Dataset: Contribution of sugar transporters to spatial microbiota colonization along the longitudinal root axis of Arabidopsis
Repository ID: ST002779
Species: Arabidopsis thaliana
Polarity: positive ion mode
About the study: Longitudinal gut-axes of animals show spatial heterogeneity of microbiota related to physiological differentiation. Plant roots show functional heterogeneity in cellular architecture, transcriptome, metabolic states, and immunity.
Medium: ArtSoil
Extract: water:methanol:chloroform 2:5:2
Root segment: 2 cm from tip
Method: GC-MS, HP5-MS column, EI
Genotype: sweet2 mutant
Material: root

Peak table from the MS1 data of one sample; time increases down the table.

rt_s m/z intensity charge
1329 462.9 2.3e3 1
1329 225.0 2.0e3 -
1329 157.0 2.0e3 -
1329 125.0 1.8e3 -
1329 451.2 1.8e3 1
1329 488.0 1.6e3 -
1329 265.0 1.2e4 -
1329 279.0 1.1e4 -
1329 399.0 7.7e3 1
1329 461.0 6.4e3 1
1329 489.1 6.1e3 1
1329 266.0 4.2e3 -
1329 249.0 4.0e3 -
1329 535.0 3.4e3 -
1329 579.1 2.8e3 1
1329 285.0 2.6e3 1
1329 385.0 2.4e3 1
1329 491.1 2.4e3 1
1329 203.0 2.1e3 -
1329 194.0 2.0e3 -
1329 533.0 1.8e3 -
1329 118.0 1.7e3 -
1329 325.0 1.1e4 1
1329 417.0 6.4e3 1
1329 475.0 6.0e3 1
1329 280.1 5.3e3 -
1329 413.0 4.9e3 1
1329 87.0 2.8e3 -
1329 235.0 2.5e3 -
1329 443.1 2.5e3 -
1329 487.1 2.4e3 -
1329 473.0 2.4e3 -
1329 563.1 2.2e3 1
1329 161.0 2.1e3 -
1329 269.9 1.8e3 -
1329 345.0 1.7e3 -
1330 577.2 4.8e3 -
1330 578.2 3.1e3 -
1330 477.0 2.1e3 1
1330 535.9 1.9e3 -
1331 363.1 2.0e3 1
1331 230.1 3.0e3 -
1331 236.0 1.7e3 -
1331 169.0 5.4e3 -
1331 315.1 4.9e3 -
1331 299.0 3.0e3 1
1331 231.0 2.3e3 -
1331 316.0 1.8e3 -
1332 258.0 1.8e3 -
1333 257.0 1.9e3 -
1333 106.0 1.7e3 -
1335 111.1 2.3e3 -
1343 197.0 2.5e3 -
1344 315.1 2.3e3 -
1353 295.0 1.9e3 -
1360 143.0 1.6e3 -
1360 119.0 6.3e3 -
1360 134.0 4.5e3 -
1361 190.0 1.6e3 -
1361 219.0 2.9e3 -
1361 236.0 1.6e3 -
1365 264.0 2.5e3 -
1365 361.1 5.1e3 -
1365 243.0 2.1e3 -
1365 169.0 2.1e3 -
1365 362.1 2.2e3 -
1366 165.0 2.5e3 -
1371 232.0 1.7e3 -
1372 211.0 1.9e3 -
1372 329.0 4.2e3 -
1372 219.0 3.4e3 -
1372 266.0 3.2e3 -
1372 299.0 2.9e3 1
1373 505.2 1.2e4 1
1373 265.0 8.7e3 -
1373 279.1 8.2e3 -
1373 325.0 6.9e3 1
1373 339.0 5.7e3 -
1373 145.0 5.1e3 -
1373 206.1 3.9e3 -
1373 359.0 3.0e3 1
1373 458.9 2.5e3 1
1373 473.0 2.0e3 -
1373 384.9 1.7e3 -
1373 225.0 1.6e3 1
1373 415.1 1.3e4 1
1373 327.0 1.3e4 1
1373 205.0 7.0e3 -
1373 399.0 5.5e3 1
1373 403.0 4.5e3 1
1373 417.0 4.3e3 1
1373 475.0 4.2e3 1
1373 489.1 3.6e3 -
1373 460.9 3.5e3 1
1373 535.0 2.2e3 1
1373 490.0 1.9e3 -
1373 401.0 1.2e4 1
1373 280.0 3.9e3 -
1373 413.0 3.7e3 1
1373 577.2 3.3e3 1
1373 353.1 3.1e3 -
1373 340.0 2.5e3 -
1373 285.0 2.1e3 -
1373 323.0 1.6e3 -
1373 251.0 3.0e3 -
1373 487.1 1.9e3 1
1373 443.1 1.7e3 -
1373 235.0 1.7e3 -
1382 487.2 5.4e3 -
1383 488.1 2.0e3 -
1383 297.1 8.7e3 1
1392 297.1 3.0e3 -
1392 232.0 2.1e3 -
1392 165.1 2.0e3 -
1399 233.1 2.0e3 -
1399 315.1 1.9e3 -
1399 159.1 4.8e3 -
1399 143.1 3.3e3 -
1399 157.0 2.3e3 -
1399 108.0 1.7e3 -
1399 289.2 1.6e3 -
1399 145.1 6.3e3 -
1399 255.1 5.6e3 1
1399 109.1 5.0e3 -
1399 107.0 5.0e3 -
1399 342.2 4.7e3 -
1399 105.0 4.6e3 -
1399 161.1 4.3e3 -
1399 163.0 4.3e3 -
1399 173.0 3.1e3 -
1399 120.1 3.0e3 -
1399 203.1 2.7e3 -
1399 189.0 2.6e3 -
1399 106.0 2.4e3 -
1399 137.0 2.0e3 -
1399 118.0 1.7e3 -
1399 382.3 1.5e4 1
1399 119.0 6.8e3 -
1399 121.1 6.0e3 -
1399 81.1 5.1e3 -
1399 130.0 3.7e3 -
1399 93.0 3.4e3 -
1399 160.1 3.2e3 -
1399 261.2 3.2e3 1
1399 151.0 2.3e3 -
1399 457.3 2.0e3 1
1399 199.1 1.7e3 -
1399 201.1 1.6e3 -
1400 95.1 6.7e3 -
1400 472.4 6.5e3 1
1400 367.3 6.4e3 1
1400 213.1 3.2e3 -
1400 123.1 2.9e3 -
1400 155.1 2.5e3 -
1400 215.1 2.4e3 -
1400 171.0 2.0e3 -
1400 229.1 1.7e3 -
1400 175.1 2.6e3 -
1400 247.1 1.9e3 -
1400 169.0 1.8e3 -
1400 185.0 1.6e3 -
1400 257.1 4.3e3 -
1400 232.1 3.0e3 -
1400 361.1 2.4e3 -
1400 259.1 2.3e3 -
1400 258.1 3.4e3 -
1400 243.0 1.8e3 -
1403 295.0 1.6e3 -
1404 204.1 4.4e3 -
1405 239.1 2.5e3 1
1411 145.0 4.9e3 -
1411 158.0 1.9e3 -
1411 211.0 1.9e3 -
1411 160.1 1.6e3 -
1411 229.1 1.6e3 -
1411 372.2 1.6e3 -
1411 83.1 1.4e4 -
1411 129.0 1.1e4 -
1411 81.1 6.6e3 -
1411 159.1 5.1e3 -
1411 95.0 4.9e3 -
1411 93.0 3.5e3 -
1411 351.3 3.4e3 1
1411 161.0 3.4e3 -
1411 109.0 3.3e3 -
1411 379.3 2.9e3 -
1411 213.1 2.9e3 -
1411 157.0 2.6e3 -
1411 123.1 2.5e3 -
1411 173.1 2.3e3 -
1411 120.0 2.2e3 -
1411 155.0 2.1e3 -
1411 354.3 1.8e3 -
1411 185.0 1.6e3 -
1411 255.2 1.1e4 1
1411 394.4 7.6e3 1
1411 484.4 6.6e3 1
1411 105.0 5.2e3 -
1411 107.0 4.1e3 -
1411 139.1 4.1e3 -
1411 121.1 3.2e3 -
1411 143.0 2.9e3 -
1411 215.1 2.6e3 -
1411 271.1 2.1e3 -
1411 228.1 1.7e3 -
1411 199.1 1.7e3 -
1411 243.1 1.6e3 -
1411 241.0 1.6e3 -
1411 344.1 1.7e3 -
1420 361.1 2.8e3 -
1420 450.2 2.4e3 -
1420 393.1 4.1e3 1
1420 232.0 1.8e3 -
1421 321.1 2.2e3 -
1421 271.0 1.7e3 -
1422 205.0 5.3e3 -
1422 325.9 1.8e3 -
1422 267.0 1.4e4 -
1422 339.0 4.1e3 -
1422 416.0 3.7e3 -
1422 417.0 3.4e3 1
1422 403.0 3.4e3 1
1422 460.9 2.2e3 -
1422 327.0 9.6e3 1
1422 265.0 6.8e3 -
1422 370.1 6.8e3 -
1422 279.1 5.7e3 -
1422 219.0 2.6e3 -
1422 413.0 2.3e3 -
1422 353.0 2.2e3 -
1422 578.2 1.7e3 -
1422 535.0 1.6e3 1
1422 340.0 1.6e3 -
1422 401.0 8.6e3 1
1422 505.1 8.2e3 1
1422 399.0 3.8e3 -
1422 145.0 3.5e3 -
1422 475.0 2.8e3 1
1422 280.1 2.5e3 -
1422 577.1 2.4e3 -
1422 489.0 2.3e3 1
1422 400.0 1.7e3 -
1423 415.0 8.9e3 -
1423 325.0 5.2e3 -
1423 371.1 4.1e3 1
1423 268.0 3.7e3 -
1423 206.1 2.8e3 -
1423 266.0 2.1e3 -
1435 112.0 1.7e3 -
1435 216.1 2.6e3 -
1435 211.1 1.9e3 -
1435 284.0 1.6e3 -
1435 259.2 5.8e3 1
1435 115.0 5.1e3 -
1435 241.2 4.1e3 -
1435 156.0 4.0e3 -
1435 183.1 2.9e3 -
1435 301.2 2.4e3 -
1435 153.1 1.9e3 -
1435 230.1 1.7e3 -
1435 120.1 1.5e4 -
1435 71.1 1.5e4 -
1435 91.0 1.4e4 -
1435 97.1 1.2e4 -
1435 111.1 1.0e4 -
1435 83.1 1.0e4 -
1435 117.1 1.0e4 -
1435 67.0 9.9e3 -
1435 155.1 9.2e3 -
1435 157.1 8.3e3 -
1435 189.1 8.1e3 1
1435 355.2 8.1e3 -
1435 201.1 7.6e3 1
1435 134.0 7.5e3 -
1435 162.1 6.4e3 -
1435 137.1 6.4e3 -
1435 108.1 6.2e3 -
1435 171.1 6.2e3 -
1435 125.1 5.9e3 -
1435 144.0 5.8e3 -
1435 122.1 5.6e3 -
1435 187.1 5.5e3 -
1435 151.1 5.3e3 -
1435 174.1 5.2e3 -
1435 99.1 5.2e3 -
1435 136.1 4.7e3 -
1435 227.1 4.4e3 -
1435 228.1 4.3e3 -
1435 274.2 4.2e3 -
1435 273.2 4.1e3 -
1435 94.1 4.0e3 -
1435 395.4 3.8e3 -
1435 110.1 3.7e3 -
1435 195.0 3.5e3 -
1435 92.1 3.4e3 -
1435 150.0 3.4e3 -
1435 113.0 3.1e3 -
1435 101.0 2.9e3 -
1435 104.0 2.6e3 -
1435 142.0 2.5e3 -
1435 353.3 2.3e3 -
1435 289.2 2.2e3 -
1435 84.0 2.0e3 -
1435 369.2 1.7e3 -
1435 184.1 1.7e3 -
1435 68.0 1.6e3 -
1435 93.1 1.5e4 -
1435 173.1 1.3e4 -
1435 471.4 1.1e4 1
1435 123.1 1.1e4 1
1435 175.1 1.1e4 1
1435 146.1 1.1e4 -
1435 177.1 1.0e4 -
1435 203.2 1.0e4 -
1435 215.1 8.9e3 -
1435 199.1 7.3e3 -
1435 132.1 7.2e3 -
1435 303.3 7.2e3 1
1435 106.1 6.5e3 -
1435 261.2 6.1e3 1
1435 158.1 6.0e3 -
1435 247.2 5.9e3 -
1435 354.3 5.6e3 -
1435 185.1 5.4e3 -
1435 229.2 5.2e3 -
1435 214.1 5.0e3 -
1435 179.1 4.6e3 -
1435 169.0 4.5e3 -
1435 302.2 4.0e3 -
1435 368.3 4.0e3 -
1435 118.0 3.9e3 -
1435 231.1 3.7e3 -
1435 233.2 3.7e3 -
1435 288.2 3.7e3 -
1435 235.2 3.6e3 1
1435 204.1 3.6e3 -
1435 139.1 3.6e3 1
1435 200.1 3.5e3 -
1435 181.0 3.3e3 -
1435 196.1 3.0e3 -
1435 116.0 2.8e3 -
1435 186.1 2.6e3 -
1435 141.0 2.6e3 -
1435 178.1 2.6e3 -
1435 367.3 2.5e3 -
1435 128.0 2.5e3 -
1435 80.1 2.4e3 -
1435 89.0 2.4e3 -
1435 239.0 2.3e3 -
1435 345.2 2.1e3 -
1435 315.1 2.1e3 -
1435 98.0 2.0e3 -
1435 250.1 1.9e3 -
1435 243.1 1.9e3 -
1435 61.0 1.8e3 -
1435 168.0 1.7e3 -
1436 329.2 8.0e3 1
1436 245.2 5.3e3 -
1436 287.2 4.4e3 -
1436 197.1 4.4e3 -
1436 205.1 4.3e3 -
1436 172.1 3.4e3 -
1436 182.1 2.6e3 -
1436 484.4 2.3e3 -
1436 248.2 1.9e3 -
1436 485.4 1.7e3 -
1436 339.2 1.7e3 -
1436 167.0 1.6e3 -
1436 234.1 3.3e3 -
1436 72.1 2.1e3 -
1436 188.1 2.0e3 -
1436 154.0 1.8e3 -
1436 246.1 1.8e3 -
1436 194.0 1.8e3 -
1456 67.0 2.2e3 -
1462 221.0 5.1e3 -
1462 295.0 1.7e3 -
1480 223.0 8.8e3 -
1480 343.0 5.6e3 1
1480 205.0 3.7e3 -
1480 339.0 2.9e3 -
1480 403.0 2.6e3 -
1480 206.0 2.6e3 -
1480 328.0 2.6e3 -
1480 280.1 2.5e3 -
1480 399.0 2.2e3 -
1480 417.0 2.1e3 1
1480 369.1 1.2e4 1
1480 267.0 9.3e3 -
1480 279.0 3.7e3 -
1480 402.0 2.5e3 -
1480 489.1 1.9e3 -
1480 460.9 1.8e3 1
1480 266.0 1.7e3 -
1481 503.1 1.3e4 1
1481 401.0 5.6e3 -
1481 505.1 5.3e3 1
1481 265.0 4.8e3 -
1481 475.0 2.1e3 -
1481 219.0 2.0e3 -
